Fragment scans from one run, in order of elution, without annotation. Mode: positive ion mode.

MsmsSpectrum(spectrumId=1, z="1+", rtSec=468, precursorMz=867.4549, mz=[148.034, 220.034, 232.128, 333.118, 391.161, 475.256, 578.318, 624.394, 679.309, 799.460], abundance=[30, 100, 37, 15, 26, 25, 18, 13, 14, 83])

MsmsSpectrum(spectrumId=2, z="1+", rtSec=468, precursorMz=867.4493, mz=[148.035, 210.051, 220.035, 232.129, 391.159, 475.256, 578.321, 624.398, 679.308, 799.460], abundance=[37, 14, 100, 28, 34, 28, 18, 21, 15, 81])

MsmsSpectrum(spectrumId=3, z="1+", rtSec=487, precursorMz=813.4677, mz=[184.073, 281.755, 311.136, 313.273, 314.277, 397.172, 541.704, 552.507, 671.340, 813.476], abundance=[8, 6, 6, 23, 19, 7, 5, 13, 6, 100])

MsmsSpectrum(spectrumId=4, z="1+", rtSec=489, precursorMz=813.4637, mz=[188.068, 240.240, 311.137, 313.272, 314.277, 397.175, 510.256, 552.504, 584.055, 657.331], abundance=[26, 21, 39, 100, 47, 34, 28, 41, 21, 23])

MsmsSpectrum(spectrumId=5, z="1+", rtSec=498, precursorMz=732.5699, mz=[86.097, 133.069, 154.836, 184.073, 250.757, 413.781, 645.506, 658.536, 732.572], abundance=[15, 6, 6, 87, 7, 7, 100, 24, 61])

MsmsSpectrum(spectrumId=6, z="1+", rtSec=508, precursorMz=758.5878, mz=[86.096, 113.060, 125.000, 184.073, 541.525, 573.773, 617.534, 671.521, 684.554, 758.590], abundance=[12, 4, 6, 100, 4, 3, 3, 63, 12, 35])

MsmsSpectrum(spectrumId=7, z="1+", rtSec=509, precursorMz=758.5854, mz=[86.097, 113.060, 124.999, 184.073, 302.888, 342.986, 540.335, 671.522, 684.551, 758.590], abundance=[10, 4, 4, 100, 3, 3, 3, 64, 11, 30])

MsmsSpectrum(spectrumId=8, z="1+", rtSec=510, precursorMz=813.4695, mz=[188.068, 311.136, 313.274, 314.277, 348.229, 383.158, 552.505, 643.310, 666.405, 813.476], abundance=[8, 8, 18, 9, 7, 18, 9, 7, 7, 100])

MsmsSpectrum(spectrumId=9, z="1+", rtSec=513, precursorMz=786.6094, mz=[86.097, 125.000, 184.073, 699.555, 712.583, 786.616], abundance=[12, 6, 100, 9, 3, 10])

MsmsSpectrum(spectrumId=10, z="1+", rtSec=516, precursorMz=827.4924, mz=[188.068, 311.136, 397.173, 481.303, 509.298, 510.257, 567.341, 657.325, 769.451, 827.492], abundance=[6, 11, 12, 4, 5, 7, 4, 8, 5, 100])

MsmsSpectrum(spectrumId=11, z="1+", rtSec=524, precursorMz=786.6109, mz=[86.097, 125.000, 184.073, 236.150, 699.555, 712.586], abundance=[10, 6, 100, 3, 14, 3])

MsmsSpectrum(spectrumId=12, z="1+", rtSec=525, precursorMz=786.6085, mz=[86.097, 125.000, 184.073, 236.149, 699.552, 712.578], abundance=[12, 5, 100, 3, 11, 2])

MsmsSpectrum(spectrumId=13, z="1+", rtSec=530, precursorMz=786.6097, mz=[86.096, 125.000, 184.073, 699.555, 712.584], abundance=[12, 4, 100, 13, 2])

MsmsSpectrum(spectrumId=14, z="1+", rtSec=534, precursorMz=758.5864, mz=[86.097, 125.000, 184.073, 389.269, 393.300, 489.143, 524.106, 671.522, 684.559, 758.593], abundance=[12, 5, 100, 4, 4, 4, 3, 76, 19, 44])

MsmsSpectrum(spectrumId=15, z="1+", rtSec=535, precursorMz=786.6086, mz=[86.097, 125.000, 184.073, 196.885, 236.149, 429.114, 459.334, 650.512, 699.554], abundance=[9, 5, 100, 2, 3, 2, 2, 2, 15])

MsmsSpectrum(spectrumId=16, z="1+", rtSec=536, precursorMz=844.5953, mz=[347.220, 387.250, 459.271, 618.516, 636.385, 699.504, 723.517, 727.512, 757.527, 844.585], abundance=[50, 7, 14, 18, 6, 6, 100, 7, 22, 16])

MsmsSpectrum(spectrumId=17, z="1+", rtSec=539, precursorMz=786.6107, mz=[86.096, 125.000, 184.073, 236.149, 417.294, 699.555, 712.581, 786.621], abundance=[11, 9, 100, 4, 3, 16, 3, 15])

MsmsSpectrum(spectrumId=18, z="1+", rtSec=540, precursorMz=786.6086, mz=[80.037, 86.097, 125.000, 184.073, 339.215, 671.661, 699.551, 712.585], abundance=[2, 11, 5, 100, 2, 2, 15, 4])

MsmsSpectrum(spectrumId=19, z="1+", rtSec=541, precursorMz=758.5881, mz=[85.029, 86.096, 91.870, 124.999, 184.073, 391.283, 415.283, 671.521, 684.548, 758.590], abundance=[5, 10, 4, 7, 90, 5, 7, 100, 17, 54])

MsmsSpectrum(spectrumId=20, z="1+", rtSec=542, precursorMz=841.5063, mz=[188.068, 311.136, 369.175, 397.173, 495.316, 510.256, 536.570, 581.357, 657.328, 841.508], abundance=[6, 12, 6, 14, 7, 10, 5, 5, 12, 100])

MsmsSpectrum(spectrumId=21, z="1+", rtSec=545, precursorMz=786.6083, mz=[86.097, 125.000, 160.835, 184.073, 298.194, 417.295, 699.552, 712.585, 742.529, 768.706], abundance=[11, 7, 2, 100, 2, 4, 13, 4, 2, 2])

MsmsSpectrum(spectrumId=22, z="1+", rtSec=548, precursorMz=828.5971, mz=[86.096, 107.007, 137.923, 146.981, 347.218, 459.275, 587.429, 645.485, 741.526, 828.594], abundance=[3, 4, 5, 7, 35, 4, 8, 6, 100, 18])

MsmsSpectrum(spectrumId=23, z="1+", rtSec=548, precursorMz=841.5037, mz=[116.071, 383.157, 496.243, 567.134, 568.137, 636.396, 640.939, 841.508], abundance=[6, 13, 8, 9, 11, 7, 6, 100])

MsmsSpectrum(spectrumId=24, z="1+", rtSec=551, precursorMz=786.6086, mz=[86.096, 125.000, 184.073, 236.149, 699.552, 712.581, 786.617], abundance=[9, 5, 100, 2, 11, 2, 12])

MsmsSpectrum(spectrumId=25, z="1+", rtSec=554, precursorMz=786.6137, mz=[85.119, 86.096, 124.999, 184.073, 185.077, 280.038, 327.358, 417.297, 699.553, 786.614], abundance=[2, 13, 5, 100, 3, 3, 3, 2, 15, 14])

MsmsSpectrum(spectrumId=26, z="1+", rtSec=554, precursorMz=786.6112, mz=[86.097, 125.000, 161.078, 184.073, 525.411, 699.551, 712.583, 735.087, 738.975, 780.199], abundance=[13, 4, 2, 100, 5, 14, 3, 3, 3, 3])

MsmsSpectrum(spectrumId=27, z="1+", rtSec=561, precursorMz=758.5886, mz=[85.029, 113.060, 148.056, 184.073, 415.288, 587.955, 671.523, 684.552, 696.516, 758.590], abundance=[5, 5, 4, 60, 6, 4, 100, 15, 4, 54])

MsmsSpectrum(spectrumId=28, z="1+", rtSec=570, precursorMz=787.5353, mz=[86.097, 173.220, 184.074, 185.077, 186.155, 467.312, 493.530, 525.313, 700.557, 787.541], abundance=[5, 4, 59, 6, 4, 5, 4, 11, 11, 100])

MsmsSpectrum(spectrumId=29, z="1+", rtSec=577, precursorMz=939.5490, mz=[497.182, 556.196, 569.206, 629.224, 661.251], abundance=[16, 100, 5, 72, 4])

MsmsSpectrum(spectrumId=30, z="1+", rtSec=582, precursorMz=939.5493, mz=[89.018, 497.181, 556.195, 569.201, 629.226, 661.255, 675.909, 820.853], abundance=[2, 13, 100, 5, 63, 7, 3, 3])

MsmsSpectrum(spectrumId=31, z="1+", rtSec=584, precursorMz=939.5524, mz=[138.884, 178.050, 192.143, 468.660, 497.184, 523.590, 556.196, 569.203, 629.226, 661.247], abundance=[4, 6, 4, 5, 13, 4, 100, 6, 61, 9])

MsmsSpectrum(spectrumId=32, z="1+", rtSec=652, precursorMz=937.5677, mz=[297.160, 298.168, 529.251, 544.231, 557.237, 585.233, 589.264, 601.227, 617.260, 895.555], abundance=[7, 5, 19, 6, 13, 13, 6, 3, 100, 12])

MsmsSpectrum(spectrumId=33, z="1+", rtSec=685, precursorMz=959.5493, mz=[160.024, 505.146, 527.207, 530.692, 545.216, 577.240, 621.232, 649.228, 919.127, 927.522], abundance=[5, 6, 11, 6, 56, 17, 100, 31, 6, 18])

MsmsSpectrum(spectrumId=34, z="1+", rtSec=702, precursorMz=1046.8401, mz=[89.006, 115.021, 143.016, 161.027, 329.214, 515.413], abundance=[23, 27, 100, 6, 33, 9])

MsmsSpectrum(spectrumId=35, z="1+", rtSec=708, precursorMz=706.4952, mz=[112.967, 327.078, 383.141, 439.202, 466.330, 495.266, 551.328, 607.391, 663.453], abundance=[3, 8, 26, 49, 4, 100, 52, 43, 31])

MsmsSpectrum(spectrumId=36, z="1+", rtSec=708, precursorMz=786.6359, mz=[113.060, 124.087, 417.297, 699.552, 712.585], abundance=[3, 100, 5, 39, 8])

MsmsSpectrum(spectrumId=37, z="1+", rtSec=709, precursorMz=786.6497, mz=[124.087, 417.297, 699.554, 712.589], abundance=[100, 3, 20, 4])

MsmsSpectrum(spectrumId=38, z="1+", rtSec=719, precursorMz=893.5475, mz=[481.188, 482.190, 510.204, 539.242, 555.225, 583.219, 614.238, 615.241, 893.555], abundance=[9, 16, 4, 100, 4, 2, 13, 30, 7])

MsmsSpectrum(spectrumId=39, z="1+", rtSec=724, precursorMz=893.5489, mz=[481.188, 482.189, 510.202, 538.231, 539.242, 555.223, 614.238, 615.242, 893.554], abundance=[5, 11, 3, 2, 100, 2, 11, 27, 7])

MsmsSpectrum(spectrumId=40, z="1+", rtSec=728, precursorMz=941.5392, mz=[172.860, 210.926, 355.874, 527.205, 559.232, 581.238, 625.911, 631.221, 859.535, 881.510], abundance=[5, 5, 6, 100, 21, 39, 6, 8, 6, 9])

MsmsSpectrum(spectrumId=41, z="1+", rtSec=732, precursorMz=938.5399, mz=[513.177, 525.213, 527.195, 548.400, 555.188, 586.214, 601.229, 628.218, 660.243, 808.386], abundance=[14, 32, 6, 3, 20, 3, 100, 5, 5, 3])

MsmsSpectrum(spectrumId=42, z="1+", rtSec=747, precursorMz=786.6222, mz=[85.028, 113.059, 395.315, 417.298, 419.313, 430.329, 699.553, 712.586, 786.621], abundance=[4, 7, 3, 11, 3, 2, 100, 20, 55])

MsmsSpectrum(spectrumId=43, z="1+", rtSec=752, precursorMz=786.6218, mz=[85.029, 113.060, 164.104, 395.316, 417.297, 419.314, 430.328, 699.553, 712.587, 786.622], abundance=[3, 9, 2, 5, 16, 3, 5, 100, 20, 64])

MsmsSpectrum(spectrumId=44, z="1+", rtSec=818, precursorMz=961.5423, mz=[518.604, 539.241, 561.223, 615.260, 816.073, 893.558], abundance=[4, 100, 15, 10, 5, 13])

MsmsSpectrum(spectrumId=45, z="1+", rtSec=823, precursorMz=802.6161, mz=[140.068, 156.022, 377.306, 417.299, 486.816, 681.542, 715.548, 731.041, 740.617, 802.616], abundance=[88, 8, 8, 33, 7, 100, 26, 7, 13, 56])

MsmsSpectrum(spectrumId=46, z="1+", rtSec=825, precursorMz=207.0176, mz=[115.964, 116.972, 133.975, 148.087, 156.991, 165.113, 165.991, 184.002, 190.097], abundance=[100, 6, 22, 3, 5, 4, 9, 12, 2])

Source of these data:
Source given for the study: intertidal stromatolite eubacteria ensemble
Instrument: Q Exactive
Preparation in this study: Dried or wet substrate cores extracted with 100% methanol; reverse-phase C18 LC-MS/MS on Q Exactive, positive ESI.
Time: day 2
Setting: Middle of pool
Method: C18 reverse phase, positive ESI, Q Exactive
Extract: methanol (100%)
Material: stromatolite substrate core
Core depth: top
Dataset: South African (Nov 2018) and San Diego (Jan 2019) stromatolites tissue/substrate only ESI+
